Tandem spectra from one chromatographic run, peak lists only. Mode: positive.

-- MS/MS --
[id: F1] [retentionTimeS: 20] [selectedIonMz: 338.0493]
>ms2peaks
71.034,20
73.030,6
88.059,21
90.055,4
105.083,4
177.032,100
179.029,98
230.035,4
232.032,8
285.031,11

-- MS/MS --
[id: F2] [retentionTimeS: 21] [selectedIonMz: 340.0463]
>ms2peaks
71.038,15
73.036,7
88.064,13
90.060,7
177.042,34
179.040,100
181.037,34
232.043,5
234.040,5
287.043,7

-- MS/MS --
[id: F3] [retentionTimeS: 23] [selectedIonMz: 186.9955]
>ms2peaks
104.992,100
112.895,15
186.995,22

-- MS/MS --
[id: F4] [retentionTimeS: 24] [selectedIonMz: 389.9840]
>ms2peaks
112.895,22
193.977,21
193.998,71
208.006,22
210.011,52
226.019,34
257.999,25
291.980,100
331.056,28
343.985,28

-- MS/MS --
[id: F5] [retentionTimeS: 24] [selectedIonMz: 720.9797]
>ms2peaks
278.903,38
292.876,67
294.874,100
442.736,45
458.877,42
524.741,47
540.707,39
540.882,66
556.853,62
622.717,40

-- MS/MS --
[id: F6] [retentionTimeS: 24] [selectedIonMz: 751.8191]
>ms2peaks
112.896,33
292.875,100
293.878,43
308.840,29
472.857,32
473.865,38
570.845,23
571.838,31
653.860,34
751.822,72

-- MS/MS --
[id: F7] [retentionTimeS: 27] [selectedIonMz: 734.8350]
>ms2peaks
218.943,16
292.875,58
300.944,15
316.918,22
456.880,27
472.858,29
554.856,40
570.835,21
636.860,29
734.835,100

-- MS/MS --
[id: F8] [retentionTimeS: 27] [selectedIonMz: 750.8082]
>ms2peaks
218.942,17
292.876,83
316.919,26
456.891,16
472.855,49
488.827,17
554.853,34
570.836,46
652.834,51
750.809,100

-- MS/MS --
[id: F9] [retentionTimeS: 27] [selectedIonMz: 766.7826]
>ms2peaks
292.874,94
308.848,32
316.919,30
390.848,25
472.854,58
488.828,45
570.822,38
586.802,76
668.809,47
766.777,100

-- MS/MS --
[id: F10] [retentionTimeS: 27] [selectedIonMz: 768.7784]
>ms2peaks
292.875,31
294.872,44
310.847,32
392.903,41
474.849,26
490.820,37
572.827,33
588.809,77
670.805,32
768.783,100

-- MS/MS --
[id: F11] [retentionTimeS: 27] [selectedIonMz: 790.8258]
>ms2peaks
234.916,41
316.920,94
332.893,60
414.896,50
496.897,60
512.874,67
594.874,91
610.852,52
692.853,40
790.826,100

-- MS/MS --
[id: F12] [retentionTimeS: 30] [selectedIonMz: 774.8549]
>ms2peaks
218.943,40
316.918,65
332.899,40
398.926,27
480.909,24
496.900,100
578.905,83
594.887,26
692.781,29
714.713,29

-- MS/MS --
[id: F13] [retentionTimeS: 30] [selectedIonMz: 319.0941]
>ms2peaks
94.931,15
136.940,65
138.938,79
176.876,7
218.941,30
220.895,11
220.940,48
236.919,22
274.907,9
319.090,100

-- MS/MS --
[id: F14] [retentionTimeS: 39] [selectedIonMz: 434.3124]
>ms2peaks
59.062,5
119.085,39
120.089,25
121.092,7
135.080,16
136.083,14
282.141,5
283.143,7
417.218,100
434.312,33

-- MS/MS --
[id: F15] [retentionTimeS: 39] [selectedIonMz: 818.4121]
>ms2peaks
119.085,12
281.138,5
387.180,25
404.206,14
415.211,100
432.238,48
818.409,19

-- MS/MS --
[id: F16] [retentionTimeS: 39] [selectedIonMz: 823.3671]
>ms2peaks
409.163,31
437.193,100
823.364,29

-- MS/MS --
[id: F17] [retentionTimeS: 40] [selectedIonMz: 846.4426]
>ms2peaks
119.086,11
135.080,3
281.138,6
415.211,100
432.238,42
846.441,17

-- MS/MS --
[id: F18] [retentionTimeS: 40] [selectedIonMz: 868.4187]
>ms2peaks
453.167,100
454.171,97

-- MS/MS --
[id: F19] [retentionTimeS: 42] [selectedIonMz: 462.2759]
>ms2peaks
119.086,24
120.089,14
135.079,8
136.085,5
194.117,3
416.218,7
417.217,63
445.215,6
445.294,7
462.275,100

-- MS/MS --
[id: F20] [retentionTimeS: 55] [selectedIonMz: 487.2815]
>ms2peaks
59.062,20
73.077,1
427.012,3
427.036,1
427.214,3
451.219,1
469.331,5
469.386,1
470.231,5
487.282,100

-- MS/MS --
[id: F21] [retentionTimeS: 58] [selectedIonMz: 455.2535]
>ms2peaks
59.062,33
232.994,1
261.114,2
353.255,1
402.309,1
420.321,2
437.330,1
438.184,1
438.315,3
455.254,100

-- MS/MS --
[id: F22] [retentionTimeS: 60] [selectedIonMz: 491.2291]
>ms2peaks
59.063,21
368.998,3
387.007,5
387.263,3
428.927,2
435.219,2
437.337,2
455.344,7
473.360,8
491.229,100

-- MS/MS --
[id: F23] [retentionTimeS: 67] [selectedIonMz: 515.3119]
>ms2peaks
59.062,15
100.114,2
101.115,3
119.085,3
217.018,6
274.275,2
321.247,11
416.208,3
498.388,3
515.311,100

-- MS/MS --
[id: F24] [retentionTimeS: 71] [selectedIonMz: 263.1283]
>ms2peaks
69.035,11
85.027,5
101.008,8
107.089,6
119.085,6
129.054,6
135.081,7
143.020,6
143.054,6
263.128,100

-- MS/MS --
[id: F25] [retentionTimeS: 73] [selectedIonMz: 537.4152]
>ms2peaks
389.335,23
400.186,17
477.277,18
483.383,19
501.391,78
502.393,45
519.398,100
520.233,74
520.255,33
537.408,56

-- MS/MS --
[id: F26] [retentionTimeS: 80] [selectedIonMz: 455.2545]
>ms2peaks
59.062,92
391.359,3
395.356,5
401.328,17
419.351,8
455.255,100

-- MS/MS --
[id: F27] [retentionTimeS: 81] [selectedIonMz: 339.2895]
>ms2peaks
55.056,5
59.063,6
98.975,12
109.107,7
158.995,36
219.008,5
219.020,16
256.960,22
279.035,12
339.288,100

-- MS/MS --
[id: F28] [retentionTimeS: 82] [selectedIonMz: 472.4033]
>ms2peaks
100.113,40
338.215,16
377.335,21
377.355,31
391.356,47
395.354,81
401.337,39
418.378,22
419.344,100
455.382,69

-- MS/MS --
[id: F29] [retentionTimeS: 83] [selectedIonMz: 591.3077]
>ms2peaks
59.063,5
133.085,13
177.111,8
247.205,6
291.231,10
292.235,17
397.290,6
448.262,12
574.401,100
591.301,68

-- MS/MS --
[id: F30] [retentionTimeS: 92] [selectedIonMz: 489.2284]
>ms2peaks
105.070,42
119.046,7
195.033,20
237.089,6
294.992,16
303.247,7
369.159,8
429.151,8
436.369,4
489.222,100

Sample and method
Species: Homo sapiens
Method: positive mode QTOF
Material: fasted plasma
Clinical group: healthy control
Project: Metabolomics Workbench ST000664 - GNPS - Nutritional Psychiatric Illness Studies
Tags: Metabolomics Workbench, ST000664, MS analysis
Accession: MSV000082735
